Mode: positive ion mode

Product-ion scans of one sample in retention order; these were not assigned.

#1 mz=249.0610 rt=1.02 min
249.061 999
226.923 104
192.911 90
226.955 61
136.074 60
79.958 57
210.953 47
83.062 41
166.846 40
56.928 36

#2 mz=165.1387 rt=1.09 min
84.960 999
102.970 169
143.997 58
109.065 54
120.981 52
125.986 40
128.019 40

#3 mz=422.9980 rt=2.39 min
422.998 999
240.982 483
223.016 463
221.019 227
242.979 195
90.977 88
222.022 65
273.101 55
364.207 53
384.659 49
171.146 46
381.729 45
183.916 44

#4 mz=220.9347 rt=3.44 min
90.977 999
135.117 145
174.985 78
146.060 59
163.112 44
198.001 40
111.969 39
119.049 36
170.815 32
209.128 31
176.188 31

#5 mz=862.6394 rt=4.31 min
454.353 999
455.356 379
453.259 277
454.262 192
355.262 107
373.273 83
110.010 60
91.890 57
91.888 57
333.059 53
768.954 52
286.035 50
547.982 50
352.711 46
135.986 43
56.052 42
74.041 42
56.978 36

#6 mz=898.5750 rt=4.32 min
355.263 999
373.274 707
80.948 262
374.277 239
356.267 237
426.321 220
82.945 120
357.279 92
391.284 79
489.236 74
491.233 54
337.252 42
392.316 40
355.241 39
454.261 38
159.117 38

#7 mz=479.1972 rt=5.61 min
343.222 999
308.295 302
344.226 199
119.086 159
91.888 82
90.977 72
120.089 60
166.166 56
208.256 50
297.714 46
434.712 45
467.293 45
174.881 45
223.068 44
316.141 43
199.802 42
473.803 42
119.990 41
412.354 40
324.269 39
61.074 36
57.932 30

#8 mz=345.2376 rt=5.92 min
345.238 999
91.889 11
90.977 9
119.086 8
106.050 7
109.101 7
139.076 6
81.070 6
140.163 6
113.060 5
104.909 5
91.054 5
230.100 5

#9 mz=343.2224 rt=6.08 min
343.222 999
90.977 57
163.075 47
89.060 38
133.086 36
230.914 31
325.731 30
123.042 29
76.032 25
184.888 25
80.948 24
91.888 23

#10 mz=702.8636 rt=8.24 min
226.952 999
158.964 505
90.977 380
362.927 89
227.955 35
294.939 35

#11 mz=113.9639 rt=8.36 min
71.029 999
72.028 184
80.035 163
90.001 105
100.024 65
62.024 65
72.937 56
91.001 48
99.006 41
72.081 31
81.033 30

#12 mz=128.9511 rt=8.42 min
87.004 999
113.964 650
77.999 128
96.009 78
86.006 67
88.953 45
111.968 40
112.967 39

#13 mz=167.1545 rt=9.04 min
84.960 999
167.154 333
102.970 142
120.981 50
143.997 45
125.986 34
146.030 33
